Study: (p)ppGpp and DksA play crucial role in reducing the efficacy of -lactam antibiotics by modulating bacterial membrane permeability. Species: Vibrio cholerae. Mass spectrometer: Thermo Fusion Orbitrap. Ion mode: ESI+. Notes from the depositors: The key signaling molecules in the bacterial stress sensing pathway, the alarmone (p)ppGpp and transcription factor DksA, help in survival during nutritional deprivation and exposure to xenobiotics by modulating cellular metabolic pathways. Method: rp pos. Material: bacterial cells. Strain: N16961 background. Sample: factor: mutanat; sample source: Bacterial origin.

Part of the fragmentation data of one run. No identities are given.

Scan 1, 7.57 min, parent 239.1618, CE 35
58.9483  0.287
72.9931  0.261
95.0859  0.344
132.0307  0.259
136.0924  0.265
239.1622  1.000

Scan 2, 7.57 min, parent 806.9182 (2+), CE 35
72.0813  0.403
86.0969  0.413
88.8384  0.091
185.1653  0.385
303.6079  0.092
329.8044  0.093
339.7052  0.091
345.2253  0.178
401.5001  0.091
515.3321  0.495
728.4464  0.116
749.3367  0.095
806.9211  1.000
943.3676  0.105

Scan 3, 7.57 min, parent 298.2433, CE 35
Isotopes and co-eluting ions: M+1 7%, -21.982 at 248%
54.9808  0.071
79.0157  0.084
83.9354  0.069
149.9635  0.102
149.9713  0.125
149.9805  0.079
149.9978  0.087
161.1138  0.064
298.2441  1.000

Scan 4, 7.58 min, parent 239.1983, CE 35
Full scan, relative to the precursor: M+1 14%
92.8686  0.105
111.0757  0.097
123.9065  0.096
135.0568  0.108
196.1699  0.088
239.1988  1.000

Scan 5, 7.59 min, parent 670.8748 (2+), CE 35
72.0812  1.000
129.1028  0.250
147.6979  0.176
171.1496  0.731
186.1240  0.289
199.1449  0.627
214.1188  0.232
227.1035  0.207
313.1884  0.281
333.2133  0.197
412.2559  0.323
572.3108  0.177
670.8791  0.461
672.3951  0.314

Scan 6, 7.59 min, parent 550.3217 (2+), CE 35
72.0812  0.782
86.0969  0.773
129.1026  0.088
173.5338  0.107
185.1655  0.915
213.1605  1.000
246.1818  0.079
312.2291  0.233
444.2480  0.125
550.3220  0.165
560.3037  0.104
675.3330  0.192
788.4173  0.242
887.4915  0.124

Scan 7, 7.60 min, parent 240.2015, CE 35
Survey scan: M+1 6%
92.1144  1.000
123.1551  0.767
165.1114  0.752
194.8335  0.854

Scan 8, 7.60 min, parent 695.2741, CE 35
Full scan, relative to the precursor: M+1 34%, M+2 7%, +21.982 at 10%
65.0006  0.290
80.9481  0.308
86.0968  1.000
142.1644  0.274
171.0768  0.354
219.0807  0.794
247.0755  0.786
284.2175  0.308
292.2219  0.304
360.1598  0.433
407.4034  0.270
489.2031  0.525
505.9201  0.319
584.3541  0.291

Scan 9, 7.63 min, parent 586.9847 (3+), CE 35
70.0654  0.150
86.0969  1.000
116.0710  0.192
129.1028  0.150
142.1230  0.165
187.1449  0.293
215.1397  0.298
231.0983  0.216
302.1357  0.172
574.6456  0.280
574.9789  0.227
575.3121  0.144
772.4079  0.295
772.9077  0.236

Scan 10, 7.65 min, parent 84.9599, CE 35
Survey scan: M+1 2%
63.8018  0.907
64.9259  1.000

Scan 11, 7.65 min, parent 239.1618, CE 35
68.0640  0.222
99.8906  0.254
119.1171  0.252
239.1626  1.000

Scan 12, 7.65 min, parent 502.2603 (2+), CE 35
70.0655  0.302
86.0969  0.977
129.1027  0.401
143.1183  0.502
167.0820  0.666
171.1131  0.273
185.0921  0.249
233.0960  0.330
248.1617  0.268
345.2148  1.000
385.1916  0.459
460.2411  0.244
573.3260  0.781
574.3265  0.254

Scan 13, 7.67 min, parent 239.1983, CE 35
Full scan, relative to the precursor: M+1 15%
71.0497  0.078
95.9231  0.080
239.1992  1.000

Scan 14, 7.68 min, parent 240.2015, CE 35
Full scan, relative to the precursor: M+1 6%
70.0856  0.547
88.9134  0.671
148.8543  0.620
163.0236  0.677
165.0333  0.780
202.9167  0.660
240.2025  1.000

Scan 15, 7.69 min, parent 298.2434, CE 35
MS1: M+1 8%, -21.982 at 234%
54.0531  0.067
62.0358  0.075
137.8656  0.083
149.9793  0.106
149.9956  0.085
150.0053  0.090
157.9154  0.078
158.1787  0.079
166.1967  0.100
182.8085  0.085
281.0506  0.079
285.7673  0.080
298.2443  1.000

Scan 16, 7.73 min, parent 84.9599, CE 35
51.1934  0.885
56.0100  0.833
63.5836  0.926
69.4751  1.000
73.7956  0.862

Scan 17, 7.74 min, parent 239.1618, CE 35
68.9219  0.277
223.8322  0.325
239.1624  1.000

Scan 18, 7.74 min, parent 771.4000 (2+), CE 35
70.0655  0.039
72.0812  0.241
86.0969  0.426
143.1183  0.042
185.1657  0.268
213.1602  0.111
257.1616  0.054
274.1886  0.130
385.2115  0.043
444.2952  0.259
543.3638  0.083
657.4068  0.059
665.3247  0.061
771.4031  1.000

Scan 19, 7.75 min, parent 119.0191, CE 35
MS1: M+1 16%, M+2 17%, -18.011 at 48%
69.0701  0.772
72.0809  1.000
74.1853  0.722
74.5314  0.729
75.8244  0.797
110.2300  0.775
110.7662  0.824
113.5220  0.882

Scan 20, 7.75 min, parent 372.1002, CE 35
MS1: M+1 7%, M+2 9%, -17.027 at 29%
73.0472  1.000
74.0467  0.186
74.0505  0.125
91.0579  0.943
92.0572  0.185
92.0612  0.127
111.0445  0.166
149.9767  0.124
268.9794  0.151
269.9791  0.357
285.0113  0.552
286.0108  0.898
355.0714  0.163
356.0724  0.939

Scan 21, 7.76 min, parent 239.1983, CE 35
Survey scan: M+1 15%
97.0613  0.096
138.9767  0.074
229.9274  0.087
236.1111  0.072
239.1991  1.000

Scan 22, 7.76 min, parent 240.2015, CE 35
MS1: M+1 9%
51.6049  0.596
52.6732  0.649
53.8236  0.656
54.4723  0.574
55.8827  0.513
106.7245  0.574
108.8280  0.561
113.0298  0.630
121.6722  0.583
126.5250  0.624
240.2025  1.000

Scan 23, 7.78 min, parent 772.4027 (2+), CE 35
72.0811  0.230
86.0967  0.824
130.9516  0.231
173.5470  0.733
176.9937  0.237
185.1651  0.532
337.8139  0.221
427.6910  0.223
444.2957  0.282
445.2993  0.281
640.7063  0.254
763.2365  0.230
772.4037  1.000
1092.9375  0.275

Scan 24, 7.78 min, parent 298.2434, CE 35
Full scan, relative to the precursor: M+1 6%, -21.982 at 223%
52.0032  0.073
64.0303  0.067
69.9354  0.079
70.9890  0.079
97.1146  0.068
104.8847  0.069
216.9537  0.091
298.2448  1.000

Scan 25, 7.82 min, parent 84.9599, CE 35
50.1126  1.000
52.6536  0.898

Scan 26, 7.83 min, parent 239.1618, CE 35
135.1307  0.318
138.0162  0.293
162.1171  0.300
180.8699  0.307
239.1619  1.000

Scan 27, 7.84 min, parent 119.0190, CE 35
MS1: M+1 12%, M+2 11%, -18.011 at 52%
51.8741  0.771
61.2174  0.875
62.9779  0.839
90.7415  1.000
101.9964  0.988
102.0001  0.943

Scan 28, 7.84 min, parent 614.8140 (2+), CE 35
86.0967  0.347
120.0814  1.000
129.1028  0.260
130.8168  0.211
140.1655  0.204
149.9833  0.304
149.9921  0.258
150.0416  0.196
173.5463  0.380
205.2929  0.195
219.1504  0.363
546.0579  0.200
614.8167  0.481
798.7198  0.229

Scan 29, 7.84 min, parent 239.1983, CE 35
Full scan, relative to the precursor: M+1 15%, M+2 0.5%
50.0692  0.074
67.9429  0.109
98.1245  0.082
120.9371  0.084
123.8918  0.091
146.0246  0.118
212.1099  0.092
239.1989  1.000

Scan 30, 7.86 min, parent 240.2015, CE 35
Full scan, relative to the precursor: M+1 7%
53.1193  0.722
67.5918  0.796
68.2216  0.652
68.4861  0.646
69.4737  0.646
69.7684  0.701
74.1600  0.732
87.2815  0.689
240.2017  1.000

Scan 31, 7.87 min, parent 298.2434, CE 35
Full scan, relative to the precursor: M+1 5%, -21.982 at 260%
50.3708  0.063
51.5838  0.068
51.9322  0.068
65.1808  0.070
68.6228  0.070
69.7021  0.064
75.3270  0.068
90.5702  0.078
95.7902  0.068
97.3446  0.073
106.7611  0.071
113.9738  0.066
194.4954  0.067
298.2446  1.000

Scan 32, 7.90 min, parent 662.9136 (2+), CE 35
70.0654  0.019
84.0810  0.048
86.0969  0.255
129.1026  0.050
199.1812  0.078
227.1758  0.029
244.1656  0.024
258.1095  0.027
301.1880  0.045
515.3220  0.020
549.8303  0.039
614.3911  0.026
662.9166  1.000
742.4850  0.025

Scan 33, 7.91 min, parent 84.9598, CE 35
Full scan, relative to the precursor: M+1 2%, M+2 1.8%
51.9882  0.958
52.0589  0.841
64.2813  0.901
66.3126  0.949
72.2645  1.000

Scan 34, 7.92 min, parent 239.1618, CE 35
72.9575  0.219
89.9357  0.210
133.8291  0.217
239.1627  1.000

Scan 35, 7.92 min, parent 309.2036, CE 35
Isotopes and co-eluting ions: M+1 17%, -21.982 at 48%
63.0490  0.081
71.0307  0.085
80.9483  0.139
107.9673  0.135
151.9402  0.106
164.8193  0.089
309.2047  1.000

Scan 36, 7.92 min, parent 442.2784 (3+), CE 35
72.0810  0.089
84.0813  0.146
86.0969  1.000
129.1027  0.173
187.0716  0.080
199.1813  0.166
227.1762  0.081
301.1885  0.092
549.8318  0.474
550.3335  0.289
550.8351  0.098
606.3743  0.346
606.8760  0.264
607.3778  0.094

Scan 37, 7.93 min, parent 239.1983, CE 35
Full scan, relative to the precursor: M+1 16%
65.9902  0.089
73.0014  0.076
127.0100  0.083
162.1447  0.071
239.1988  1.000

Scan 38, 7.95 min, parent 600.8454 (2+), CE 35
58.6021  0.098
70.0654  0.240
77.8393  0.100
79.3141  0.099
86.0970  0.404
101.9159  0.104
159.1234  0.113
173.5352  0.179
201.6191  0.120
538.7510  0.097
600.8489  1.000
617.2037  0.104
694.3959  0.097
854.6850  0.098

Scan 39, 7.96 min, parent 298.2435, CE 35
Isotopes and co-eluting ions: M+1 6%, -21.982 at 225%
70.9912  0.058
73.0243  0.070
73.9647  0.058
104.8525  0.071
206.8361  0.062
250.9427  0.062
266.2404  0.069
275.8425  0.062
298.2446  1.000

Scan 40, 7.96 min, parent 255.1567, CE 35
55.0545  0.103
57.0701  0.112
67.0547  0.082
69.0703  0.133
71.0860  0.060
81.0699  0.065
83.0858  0.098
95.0861  0.054
130.1593  0.070
149.9822  0.063
150.0082  0.072
225.0424  0.062
237.1496  0.052
255.1577  1.000

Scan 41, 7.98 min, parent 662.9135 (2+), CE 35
70.0653  0.040
84.0810  0.068
86.0969  0.357
129.1025  0.091
199.1814  0.149
227.1756  0.094
258.1101  0.047
300.1565  0.049
301.1876  0.056
343.1970  0.034
501.2711  0.034
549.8350  0.038
662.9164  1.000
742.4896  0.039

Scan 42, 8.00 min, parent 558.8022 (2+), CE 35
70.0656  0.094
86.0969  1.000
104.0534  0.071
147.1135  0.108
215.1399  0.451
243.1349  0.490
248.1616  0.090
345.2146  0.362
437.7397  0.090
460.2431  0.076
558.8045  0.241
573.3272  0.108
743.4342  0.122
874.4758  0.122

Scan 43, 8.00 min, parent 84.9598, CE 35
53.2398  0.733
56.6172  1.000
59.9757  0.829
66.5746  0.985
80.2368  0.792
82.4474  0.813

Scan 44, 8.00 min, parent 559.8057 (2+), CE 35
86.0969  1.000
87.1001  0.121
104.0532  0.082
147.1133  0.086
173.5321  0.137
215.1398  0.304
216.1432  0.079
243.1351  0.418
244.1382  0.086
248.1614  0.094
345.2145  0.290
346.2170  0.082
559.8076  0.108
876.4749  0.076

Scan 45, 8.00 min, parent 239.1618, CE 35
58.0725  0.189
130.1420  0.178
183.8446  0.170
197.0223  0.170
216.2577  0.187
232.8532  0.260
239.1627  1.000

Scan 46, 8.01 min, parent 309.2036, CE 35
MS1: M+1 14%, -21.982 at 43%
80.9482  0.138
88.9236  0.086
107.9671  0.110
158.0469  0.106
197.0833  0.088
299.8929  0.090
309.2052  1.000

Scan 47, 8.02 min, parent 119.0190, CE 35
51.6784  0.670
54.4114  0.730
57.8424  0.763
58.8800  0.804
64.8345  0.700
69.0703  1.000
91.0544  0.738
102.3838  0.684

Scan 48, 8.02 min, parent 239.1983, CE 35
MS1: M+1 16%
68.3746  0.072
69.1998  0.079
70.4913  0.083
70.7425  0.083
97.1473  0.081
102.6467  0.075
135.6979  0.073
145.0788  0.074
164.4043  0.080
173.5343  0.193
178.5453  0.084
183.7391  0.078
191.3784  0.087
239.1992  1.000

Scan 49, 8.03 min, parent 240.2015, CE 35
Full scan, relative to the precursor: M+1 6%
85.8880  0.385
98.8974  0.372
102.0589  0.421
103.8858  0.354
216.9409  0.398
240.2032  1.000

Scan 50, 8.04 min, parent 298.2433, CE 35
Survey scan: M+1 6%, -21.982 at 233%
87.0057  0.066
141.1698  0.059
183.0083  0.070
204.7729  0.071
298.2447  1.000

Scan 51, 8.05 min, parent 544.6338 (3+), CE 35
70.0654  0.102
86.0969  1.000
143.1185  0.096
173.5350  0.110
215.1401  0.295
243.1352  0.294
430.2574  0.102
430.7569  0.098
544.6352  0.118
629.3651  0.130
629.8676  0.158
694.8849  0.444
695.3853  0.290
695.8859  0.152

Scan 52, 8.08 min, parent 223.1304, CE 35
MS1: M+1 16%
69.0701  0.428
73.0472  0.513
80.8876  0.255
80.9482  0.350
107.0862  0.422
149.0238  1.000
149.9535  0.353
149.9959  0.457
150.0041  0.328
168.1203  0.313
191.1050  0.431
209.0130  0.474
223.1314  0.518

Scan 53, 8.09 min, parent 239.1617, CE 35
90.0151  0.263
107.0857  0.246
144.8379  0.216
204.1799  0.249
217.7955  0.219
239.1624  1.000

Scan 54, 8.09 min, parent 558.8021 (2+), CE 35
50.1311  0.117
84.1824  0.120
86.0969  1.000
186.3169  0.113
203.2255  0.111
206.9868  0.112
215.1395  0.229
243.1351  0.430
335.1564  0.119
345.2153  0.221
493.3820  0.119
558.8011  0.134
617.1898  0.120
874.4776  0.129

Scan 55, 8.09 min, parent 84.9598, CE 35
50.1720  0.846
57.4518  1.000
63.7134  0.848
67.1538  0.896

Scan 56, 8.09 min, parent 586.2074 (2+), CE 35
56.0498  0.154
70.0654  0.279
88.0253  0.087
104.0533  1.000
113.0716  0.105
133.0321  0.201
150.0589  0.684
207.0802  0.221
213.0878  0.203
246.0903  0.084
344.1283  0.086
456.1938  0.094
640.2224  0.092
668.2515  0.088

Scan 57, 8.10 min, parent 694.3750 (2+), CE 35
70.0654  0.245
84.0809  0.089
86.0969  0.504
129.1029  0.175
155.0822  0.098
173.5367  0.135
183.1500  0.180
217.1191  0.896
427.2580  0.490
450.3074  0.112
478.3048  0.162
522.5327  0.088
694.3695  1.000
1348.9525  0.092

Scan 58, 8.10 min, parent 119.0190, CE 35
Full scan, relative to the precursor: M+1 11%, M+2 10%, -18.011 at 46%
52.5968  0.691
69.0702  1.000
85.1489  0.744
91.0544  0.751

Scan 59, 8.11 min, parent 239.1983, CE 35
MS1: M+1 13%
53.4334  0.067
55.8515  0.077
69.2449  0.068
93.3177  0.071
99.6604  0.070
112.3705  0.078
148.3963  0.078
173.5463  0.243
174.5256  0.077
204.5295  0.078
204.6351  0.080
239.1989  1.000

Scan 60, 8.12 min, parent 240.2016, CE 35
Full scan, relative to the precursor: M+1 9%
50.2245  0.917
53.5264  0.978
53.9931  0.846
54.5039  0.951
54.8842  0.870
58.5602  0.932
58.6564  0.997
71.3504  1.000
98.2615  0.939
111.0371  0.795
124.2651  0.875
196.3797  0.833

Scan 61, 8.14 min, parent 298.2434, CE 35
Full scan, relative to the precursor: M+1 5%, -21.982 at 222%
53.9154  0.066
110.9140  0.060
140.1287  0.057
149.9933  0.124
150.0029  0.063
150.0105  0.063
298.2446  1.000

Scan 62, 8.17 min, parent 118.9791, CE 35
69.0702  1.000
72.9724  0.918
74.3070  0.861
86.4795  0.896
87.6183  0.785
100.8174  0.752
102.1224  0.799
108.4843  0.999
114.7013  0.883

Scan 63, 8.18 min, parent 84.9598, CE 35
55.7983  0.864
79.8804  1.000

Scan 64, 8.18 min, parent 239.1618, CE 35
53.9878  0.234
57.0603  0.215
95.0861  0.248
158.8546  0.246
239.1626  1.000

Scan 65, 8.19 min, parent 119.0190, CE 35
52.2875  0.762
53.0726  0.812
53.8462  0.932
55.0917  0.787
57.7460  0.797
66.4954  0.938
70.1102  0.819
70.7337  0.877
75.8201  0.759
76.2307  0.791
78.1218  0.793
95.1003  1.000
95.1471  0.911
96.5245  0.852

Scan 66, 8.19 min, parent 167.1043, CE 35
56.9652  0.122
58.9430  0.036
70.9801  0.072
84.9602  1.000
88.9908  0.094
102.9706  0.069
103.0064  0.031
104.9485  0.068
106.9642  0.032
107.0013  0.061
121.0170  0.110

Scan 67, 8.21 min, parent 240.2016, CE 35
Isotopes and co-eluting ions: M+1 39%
63.0212  0.445
89.0872  0.395
157.1105  0.465
166.0506  0.973
180.0664  0.523
240.2028  1.000

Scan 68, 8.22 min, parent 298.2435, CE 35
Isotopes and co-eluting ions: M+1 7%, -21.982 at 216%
72.8773  0.060
78.0701  0.069
140.0926  0.081
298.2444  1.000

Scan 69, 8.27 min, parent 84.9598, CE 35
58.3335  0.795
58.8640  0.994
60.0134  0.842
60.3774  0.928
67.8635  0.839
70.3168  1.000
70.6211  0.977
73.3225  0.895
79.9259  0.981

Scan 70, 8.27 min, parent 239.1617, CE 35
53.0482  0.210
59.9089  0.209
66.9766  0.225
109.8799  0.184
120.1218  0.196
187.8241  0.189
194.1721  0.197
239.1626  1.000

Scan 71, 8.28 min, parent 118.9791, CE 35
51.4798  0.862
55.0546  0.834
61.6383  0.980
63.3919  0.807
87.0807  1.000
90.7159  0.968
109.2012  0.781
113.4921  0.785

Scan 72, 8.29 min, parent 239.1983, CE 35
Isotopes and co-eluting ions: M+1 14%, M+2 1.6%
57.0107  0.081
77.9402  0.081
109.1286  0.088
239.1991  1.000

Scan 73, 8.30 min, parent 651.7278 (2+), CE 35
56.0499  0.203
61.0109  0.088
70.0655  0.083
104.0534  1.000
133.0324  0.196
150.0590  0.631
213.0876  0.128
246.0909  0.083
281.1000  0.099
344.1283  0.058
395.1423  0.063
456.1924  0.087
483.1736  0.101
511.6849  0.107

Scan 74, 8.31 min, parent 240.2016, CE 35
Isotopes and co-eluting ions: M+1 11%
55.0561  0.400
58.9174  0.427
156.1079  0.463
218.8516  0.412
225.7527  0.408
228.0323  0.443
240.2019  1.000

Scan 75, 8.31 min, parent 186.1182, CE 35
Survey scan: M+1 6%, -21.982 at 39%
67.9306  0.603
72.9646  0.473
89.9669  0.476
107.0860  1.000
120.1296  0.533
123.1174  0.811
144.0100  0.508
186.1188  0.966

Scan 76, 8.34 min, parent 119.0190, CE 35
50.0800  0.784
72.0810  1.000
92.9036  0.906
94.0843  0.857

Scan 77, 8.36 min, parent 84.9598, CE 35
51.1405  0.984
52.4040  1.000

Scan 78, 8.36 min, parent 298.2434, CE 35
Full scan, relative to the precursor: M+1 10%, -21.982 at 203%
54.2049  0.054
66.7565  0.060
76.7261  0.059
93.8026  0.053
118.5375  0.068
119.8318  0.056
173.5476  0.146
174.6246  0.054
216.3499  0.053
239.5873  0.057
276.3516  0.057
298.2445  1.000

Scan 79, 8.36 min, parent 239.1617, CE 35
95.0857  0.244
98.0114  0.232
114.9139  0.213
153.8558  0.216
230.9494  0.212
239.1625  1.000

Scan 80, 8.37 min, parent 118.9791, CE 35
69.6073  0.836
75.0774  0.798
77.7771  0.717
87.0807  1.000
108.4828  0.961

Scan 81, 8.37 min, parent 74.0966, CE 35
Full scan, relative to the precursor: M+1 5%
50.3563  0.123
56.9838  0.125
62.8306  0.123
64.2510  0.129
64.7650  0.124
66.5582  0.123
68.1178  0.120
74.0968  1.000

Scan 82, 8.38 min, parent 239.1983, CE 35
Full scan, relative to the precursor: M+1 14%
141.0432  0.093
146.0616  0.094
156.8781  0.082
157.1945  0.078
219.0508  0.092
228.1901  0.087
239.1992  1.000

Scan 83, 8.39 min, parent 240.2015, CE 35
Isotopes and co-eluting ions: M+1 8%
50.9204  0.636
88.0962  0.533
179.0289  0.550
225.0564  0.562
240.2026  1.000

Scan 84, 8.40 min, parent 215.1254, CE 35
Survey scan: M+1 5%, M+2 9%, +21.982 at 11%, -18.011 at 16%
50.9664  0.071
127.1120  0.098
128.1513  0.088
174.8040  0.080
215.1262  1.000

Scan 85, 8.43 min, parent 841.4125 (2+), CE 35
69.3657  0.314
72.0811  0.369
123.0350  0.304
136.0762  1.000
149.9758  0.315
149.9926  0.354
150.0034  0.369
150.0118  0.368
173.5471  0.641
235.1449  0.720
345.2144  0.779
617.1893  0.439
841.4152  0.498
1124.5459  0.351

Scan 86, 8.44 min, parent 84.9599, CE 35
58.6724  0.783
63.5304  0.792
67.6089  1.000
71.2787  0.832
71.5590  0.845

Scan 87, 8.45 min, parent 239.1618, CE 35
111.0469  0.249
187.0594  0.247
239.1627  1.000

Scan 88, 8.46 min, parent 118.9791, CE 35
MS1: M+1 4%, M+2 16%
51.1328  0.826
54.8373  0.943
56.2040  0.863
67.2839  0.819
68.2440  0.918
75.7194  1.000
88.8161  0.894
94.5602  0.958

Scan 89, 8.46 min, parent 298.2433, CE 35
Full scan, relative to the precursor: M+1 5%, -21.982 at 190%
92.1211  0.063
149.9740  0.055
149.9821  0.100
150.0004  0.085
192.2052  0.054
265.8802  0.072
298.2445  1.000

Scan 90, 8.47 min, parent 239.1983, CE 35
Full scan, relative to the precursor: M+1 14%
65.9391  0.064
65.9414  0.081
65.9536  0.081
71.8829  0.071
72.0447  0.080
81.0701  0.084
81.8865  0.074
84.9423  0.067
239.1992  1.000

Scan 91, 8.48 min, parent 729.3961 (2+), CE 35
72.0810  0.586
86.0970  1.000
118.0867  0.419
197.6126  0.259
257.1255  0.256
359.1591  0.289
445.2431  0.278
472.2412  0.281
599.8213  0.595
600.3253  0.395
635.3405  0.664
657.3987  0.284
671.3636  0.273
755.7583  0.255
